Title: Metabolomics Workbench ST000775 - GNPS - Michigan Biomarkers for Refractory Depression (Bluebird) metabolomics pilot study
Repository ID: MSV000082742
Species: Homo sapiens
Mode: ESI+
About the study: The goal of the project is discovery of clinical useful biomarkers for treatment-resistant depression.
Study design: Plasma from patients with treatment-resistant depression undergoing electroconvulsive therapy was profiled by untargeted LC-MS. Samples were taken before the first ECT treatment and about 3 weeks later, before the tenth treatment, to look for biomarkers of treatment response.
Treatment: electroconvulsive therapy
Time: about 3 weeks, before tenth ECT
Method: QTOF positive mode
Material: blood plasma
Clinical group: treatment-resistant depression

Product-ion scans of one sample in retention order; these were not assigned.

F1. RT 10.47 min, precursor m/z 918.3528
msms = {611.9123: 7, 612.8848: 42, 613.8897: 100, 614.8984: 40, 615.5172: 10, 615.8978: 10, 915.4083: 5, 918.3474: 64}

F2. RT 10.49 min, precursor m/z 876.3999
msms = {552.5046: 6, 574.4896: 6, 575.5027: 45, 576.5062: 95, 577.5131: 83, 578.5212: 85, 579.5253: 47, 601.5192: 42, 602.5221: 100, 603.5257: 61, 604.5388: 13, 605.5408: 9, 858.7617: 10, 859.7648: 17}

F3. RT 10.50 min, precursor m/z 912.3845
msms = {591.5338: 12, 601.5129: 5, 603.5297: 6, 606.8453: 8, 607.8541: 88, 608.8596: 100, 609.8670: 92, 610.8726: 70, 611.8800: 52, 612.8856: 31, 613.8832: 13, 625.5157: 4, 627.5325: 5, 894.8544: 19, 895.7683: 4}

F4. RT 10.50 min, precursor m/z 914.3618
msms = {608.8606: 12, 609.8666: 91, 610.8730: 100, 611.8787: 80, 612.8848: 50, 613.8917: 20}

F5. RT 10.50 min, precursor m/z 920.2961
msms = {613.8914: 40, 614.8948: 96, 615.8979: 100, 616.9006: 7}

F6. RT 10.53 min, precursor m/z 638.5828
msms = {367.3347: 38, 369.3510: 100, 638.5862: 17}

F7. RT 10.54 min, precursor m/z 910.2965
msms = {315.2672: 1, 563.5086: 1, 605.8412: 11, 606.8396: 14, 606.8832: 3, 607.8620: 15, 608.8634: 13, 609.8716: 12, 610.8530: 3, 610.8803: 5, 611.8702: 3, 611.8849: 4, 612.8898: 2, 614.8967: 1, 625.5319: 2, 627.5479: 1, 687.6516: 1, 893.7376: 2, 905.7590: 20, 905.8247: 1, 907.8428: 1, 910.3005: 100}

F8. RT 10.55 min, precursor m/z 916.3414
msms = {610.8723: 5, 611.8792: 52, 612.8847: 49, 613.8904: 19, 916.3388: 100}

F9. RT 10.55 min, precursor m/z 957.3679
msms = {59.0629: 7, 100.1133: 9, 195.0349: 2, 611.8873: 7, 612.8763: 4, 613.8821: 4, 763.5822: 3, 940.8857: 3, 957.3682: 100}

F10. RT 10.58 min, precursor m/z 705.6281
msms = {59.0626: 41, 147.1210: 3, 184.0738: 11, 233.2288: 3, 257.2186: 3, 259.2314: 2, 287.2737: 4, 369.3546: 45, 705.6182: 100}

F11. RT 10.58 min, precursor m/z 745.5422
msms = {135.1204: 4, 184.0747: 10, 317.1838: 61, 319.2084: 7, 367.3336: 11, 369.3527: 41, 377.1908: 11, 745.5324: 100}

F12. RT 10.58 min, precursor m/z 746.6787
msms = {55.0566: 4, 83.0870: 5, 100.1121: 46, 184.0762: 19, 317.1788: 17, 318.1903: 8, 335.2038: 7, 369.3484: 13, 370.3553: 13, 378.2020: 4, 605.5399: 9, 746.6736: 100}

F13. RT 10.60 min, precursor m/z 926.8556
msms = {297.2582: 5, 313.2712: 9, 315.2683: 12, 339.2905: 12, 341.3042: 4, 551.5032: 11, 577.5203: 96, 579.5323: 18, 601.5193: 8, 603.5350: 66, 605.5505: 35, 625.5200: 33, 627.5350: 99, 629.5478: 13, 653.5502: 100, 891.7787: 11, 909.7908: 96, 923.8522: 6}

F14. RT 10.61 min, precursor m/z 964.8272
msms = {549.4737: 5, 882.7575: 81, 905.7095: 7, 906.7326: 5, 947.8054: 7, 964.8267: 100}

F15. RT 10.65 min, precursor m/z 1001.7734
msms = {116.9679: 5, 195.0354: 100, 941.7607: 13, 1001.7745: 92}

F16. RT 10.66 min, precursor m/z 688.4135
msms = {161.1375: 5, 369.3520: 100, 671.5701: 6}

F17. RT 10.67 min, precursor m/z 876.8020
msms = {239.2375: 4, 265.2528: 9, 313.2742: 5, 339.2895: 5, 551.5017: 8, 575.4990: 54, 577.5133: 94, 578.5269: 6, 578.8864: 7, 579.0900: 11, 579.2794: 6, 579.5275: 36, 603.5294: 100, 605.1419: 9, 605.5423: 28, 859.7716: 22, 873.9922: 8, 876.7931: 53}

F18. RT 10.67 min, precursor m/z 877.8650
msms = {265.2534: 6, 552.5052: 5, 575.5020: 31, 576.5043: 44, 577.5143: 78, 578.5178: 100, 579.5325: 25, 580.5342: 35, 603.5308: 67, 604.5341: 88, 605.5530: 8, 606.5494: 17, 860.7758: 17, 874.9907: 7}

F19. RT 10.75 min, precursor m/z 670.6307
msms = {369.3512: 13, 370.3578: 55, 371.3570: 100, 372.3627: 70, 373.3659: 22, 653.6028: 5, 670.6291: 70}

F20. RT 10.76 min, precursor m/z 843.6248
msms = {116.9685: 4, 195.0362: 100, 843.6234: 20}

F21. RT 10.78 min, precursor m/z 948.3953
msms = {369.3372: 8, 549.4778: 3, 551.4927: 7, 577.5037: 8, 577.5266: 6, 605.5520: 3, 611.8822: 15, 612.8789: 7, 612.9039: 5, 613.8809: 12, 625.5098: 3, 642.9268: 7, 643.9401: 29, 644.9195: 5, 644.9484: 10, 645.9525: 3, 645.9776: 3, 664.6611: 4, 907.7526: 8, 907.7773: 5, 945.3677: 3, 948.3983: 100}

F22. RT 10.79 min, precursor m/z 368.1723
msms = {109.0997: 34, 119.0870: 32, 133.1001: 19, 135.1233: 21, 143.0888: 20, 159.1143: 21, 160.1189: 22, 161.1312: 40, 163.8650: 18, 173.1391: 19, 174.1395: 33, 214.1635: 25, 228.1845: 22, 233.2218: 31, 279.9421: 30, 307.9792: 100, 333.2035: 33, 333.2685: 34, 333.2845: 38, 351.2098: 19, 351.2579: 73, 351.2938: 23}

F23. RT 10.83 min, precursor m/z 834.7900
msms = {535.5061: 17, 537.5229: 73, 549.4912: 4, 561.5240: 100, 563.5423: 24, 575.5027: 21, 577.5189: 4, 589.5576: 7, 817.7642: 13, 834.7847: 81}

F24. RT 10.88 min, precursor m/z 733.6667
msms = {59.0630: 83, 184.0729: 100, 184.0901: 13, 185.0720: 25, 195.0409: 13, 369.3430: 95, 369.3602: 65, 378.2308: 5}

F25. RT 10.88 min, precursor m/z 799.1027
msms = {217.0181: 62, 411.0457: 100, 605.0780: 28, 799.0963: 16}

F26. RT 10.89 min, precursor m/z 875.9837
msms = {575.5024: 53, 576.5054: 100, 577.5189: 51, 578.5159: 75, 590.5527: 5, 601.5193: 35, 602.5219: 76, 602.6122: 10, 603.5383: 15, 604.5337: 16, 858.7493: 8, 858.7839: 7, 858.8361: 6}

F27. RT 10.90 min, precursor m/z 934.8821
msms = {59.0623: 7, 100.1128: 13, 577.5206: 6, 578.5095: 5, 580.5224: 6, 603.5353: 17, 604.5356: 54, 605.5418: 60, 606.5453: 10, 607.5545: 12, 608.5549: 5, 631.5518: 7, 632.5739: 7, 633.5693: 38, 634.5786: 86, 635.5824: 100, 649.4882: 5, 649.5214: 14, 660.5815: 7, 661.5901: 6, 911.7918: 31, 917.8518: 12}

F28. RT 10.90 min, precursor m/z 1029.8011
msms = {116.9695: 4, 195.0361: 79, 871.7771: 4, 883.7607: 6, 883.7859: 4, 909.7917: 5, 935.7766: 5, 969.7593: 6, 1029.8037: 100}

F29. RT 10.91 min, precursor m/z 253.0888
msms = {59.0632: 43, 116.9685: 85, 134.9784: 6, 195.0369: 100, 253.0910: 10}

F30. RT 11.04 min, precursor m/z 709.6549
msms = {59.0631: 37, 177.1132: 2, 195.0377: 3, 369.3516: 2, 700.9520: 8, 709.6565: 100}

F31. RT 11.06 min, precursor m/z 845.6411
msms = {116.9685: 5, 195.0360: 100, 563.5433: 9, 574.4977: 4, 589.5463: 7, 787.6027: 18}

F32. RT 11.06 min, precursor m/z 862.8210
msms = {561.5249: 8, 563.5389: 75, 565.5521: 47, 575.5031: 12, 577.5186: 15, 589.5543: 100, 591.5716: 15, 603.5352: 6, 845.7918: 19, 862.8171: 94}

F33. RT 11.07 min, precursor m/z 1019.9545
msms = {369.3521: 47, 737.6934: 4, 937.8218: 10, 1019.9482: 100}

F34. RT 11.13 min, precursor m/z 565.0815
msms = {195.0357: 23, 310.9978: 5, 329.0067: 14, 371.0538: 100, 565.0825: 10}

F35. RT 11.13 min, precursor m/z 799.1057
msms = {217.0178: 54, 411.0470: 100, 587.0612: 4, 605.0741: 40, 799.1106: 19}

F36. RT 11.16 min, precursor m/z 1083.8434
msms = {116.9665: 3, 195.0358: 69, 938.8376: 5, 1067.0122: 4, 1067.0441: 6, 1083.8483: 100}

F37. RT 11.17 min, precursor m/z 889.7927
msms = {59.0631: 8, 271.2362: 4, 550.6337: 8, 552.5046: 6, 566.5593: 10, 576.5085: 12, 577.5299: 5, 578.5019: 10, 589.5548: 8, 590.5211: 10, 591.5804: 6, 601.4965: 5, 602.5422: 5, 603.5307: 48, 604.5410: 100, 605.5245: 4, 605.5581: 10, 606.5444: 14, 615.5275: 6, 616.5673: 11, 632.5718: 14, 854.6401: 6}

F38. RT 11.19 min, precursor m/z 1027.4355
msms = {195.0373: 4, 633.9268: 10, 633.9503: 5, 634.9337: 100, 635.9341: 14, 760.0149: 7, 1027.4297: 85}

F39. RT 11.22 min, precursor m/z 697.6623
msms = {59.0622: 24, 195.0383: 6, 328.2453: 11, 369.1262: 4, 397.3812: 69, 398.3910: 100, 398.4194: 5, 503.2575: 7, 582.5434: 53, 619.9172: 4, 638.4453: 7, 680.4468: 6, 697.6617: 69}

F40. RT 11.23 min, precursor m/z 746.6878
msms = {184.0710: 7, 369.3527: 100, 473.3574: 4, 746.6860: 32}

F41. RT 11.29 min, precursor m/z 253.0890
msms = {59.0628: 47, 116.9682: 77, 134.9783: 6, 195.0364: 100, 253.0901: 13}

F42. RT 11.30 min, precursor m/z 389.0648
msms = {116.9681: 28, 134.9784: 4, 195.0364: 100, 371.0547: 20, 389.0645: 8}

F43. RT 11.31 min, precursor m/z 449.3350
msms = {59.0623: 100, 116.9636: 13, 138.9700: 6, 195.0313: 56, 196.0344: 5, 197.0389: 14, 197.0514: 7, 255.1218: 5, 318.9809: 12, 344.9814: 6, 345.0508: 10, 431.0871: 14, 449.3324: 62}

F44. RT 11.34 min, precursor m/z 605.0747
msms = {217.0170: 100, 411.0471: 92, 605.0729: 11}

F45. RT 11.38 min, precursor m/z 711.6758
msms = {59.0628: 75, 195.0380: 22, 369.3578: 15, 554.3532: 25, 694.5917: 7, 711.6854: 100}

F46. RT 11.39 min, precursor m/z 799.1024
msms = {217.0182: 61, 411.0470: 100, 605.0736: 26, 799.1027: 13}

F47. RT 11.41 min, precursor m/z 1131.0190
msms = {522.3462: 1, 549.4843: 3, 551.5012: 2, 575.5013: 9, 577.5175: 19, 601.5249: 5, 603.5341: 5, 605.5448: 3, 687.6294: 2, 689.6667: 1, 829.7271: 3, 831.7384: 11, 833.7445: 1, 857.7584: 20, 1113.9901: 3, 1114.0420: 1, 1131.0203: 100}

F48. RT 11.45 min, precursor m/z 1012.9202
msms = {599.4963: 1, 599.5198: 2, 601.5205: 6, 603.5345: 1, 627.5383: 3, 629.5446: 1, 685.6143: 1, 687.6264: 1, 689.6383: 3, 690.6362: 1, 711.6241: 2, 713.6443: 12, 715.6589: 12, 717.6692: 1, 927.8144: 1, 927.8481: 1, 991.8768: 1, 994.9938: 1, 995.8942: 6, 995.9519: 1, 1009.6556: 1, 1012.9222: 100}

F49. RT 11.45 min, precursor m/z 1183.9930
msms = {429.3716: 67, 445.3668: 22, 884.7754: 3, 1183.9967: 100}

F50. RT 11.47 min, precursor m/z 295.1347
msms = {116.9685: 56, 134.9791: 7, 195.0364: 100, 237.0836: 99}

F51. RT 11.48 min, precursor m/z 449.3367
msms = {59.0630: 75, 116.9683: 7, 195.0356: 29, 196.0372: 6, 197.0419: 8, 239.0042: 7, 253.0897: 7, 255.1096: 7, 285.0706: 7, 318.9909: 5, 345.0057: 10, 361.0230: 5, 368.3345: 5, 373.0581: 9, 387.0776: 7, 388.9806: 5, 389.0141: 13, 389.1277: 6, 405.0296: 5, 414.3261: 5, 432.3169: 5, 449.3412: 100}

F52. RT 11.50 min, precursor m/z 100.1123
msms = {53.0413: 5, 55.0574: 100, 83.0878: 76, 100.1143: 58}

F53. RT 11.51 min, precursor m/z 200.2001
msms = {54.9881: 7, 71.9551: 6, 86.0980: 4, 98.9757: 100, 114.0919: 10, 140.0025: 14, 158.9967: 8, 159.0351: 6, 200.2008: 77}

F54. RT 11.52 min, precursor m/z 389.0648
msms = {116.9683: 29, 195.0363: 100, 371.0536: 22, 389.0651: 7}

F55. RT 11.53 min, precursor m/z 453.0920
msms = {217.0177: 28, 259.0643: 100, 453.0962: 26}

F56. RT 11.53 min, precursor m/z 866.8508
msms = {551.5074: 5, 565.5549: 30, 579.5336: 10, 593.5839: 100, 621.6094: 11, 849.8174: 11, 866.8442: 44}

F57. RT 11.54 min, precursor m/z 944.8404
msms = {369.3531: 11, 575.5013: 11, 577.5233: 10, 643.6044: 7, 645.6183: 76, 647.6290: 28, 671.6259: 100, 673.6510: 25, 927.8754: 20}

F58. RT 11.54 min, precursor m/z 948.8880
msms = {369.3467: 2, 535.4711: 3, 549.4897: 5, 551.4897: 1, 551.5164: 2, 563.5046: 4, 577.5207: 8, 647.5853: 3, 649.6046: 15, 651.6090: 3, 661.6157: 2, 663.6144: 2, 663.6438: 2, 675.6052: 5, 675.6320: 12, 677.6415: 13, 677.6848: 1, 689.6351: 3, 703.6433: 1, 703.6801: 1, 931.8636: 2, 948.8885: 100}

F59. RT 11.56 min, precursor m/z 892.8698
msms = {549.4872: 6, 577.5192: 11, 591.5710: 12, 593.5872: 63, 605.5513: 4, 619.5991: 100, 621.6207: 19, 647.6313: 13, 857.7103: 4, 875.8367: 17, 892.8607: 88}

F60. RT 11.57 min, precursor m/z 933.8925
msms = {59.0626: 3, 369.3451: 3, 552.5041: 2, 603.5475: 5, 604.5400: 4, 633.6025: 5, 634.5660: 3, 634.5928: 5, 634.6266: 2, 645.6007: 4, 646.6082: 3, 646.6288: 3, 659.6199: 4, 659.6510: 3, 660.6224: 18, 662.6033: 2, 662.6597: 2, 811.8644: 2, 873.8885: 2, 916.8188: 2, 917.0133: 2, 933.8917: 100}
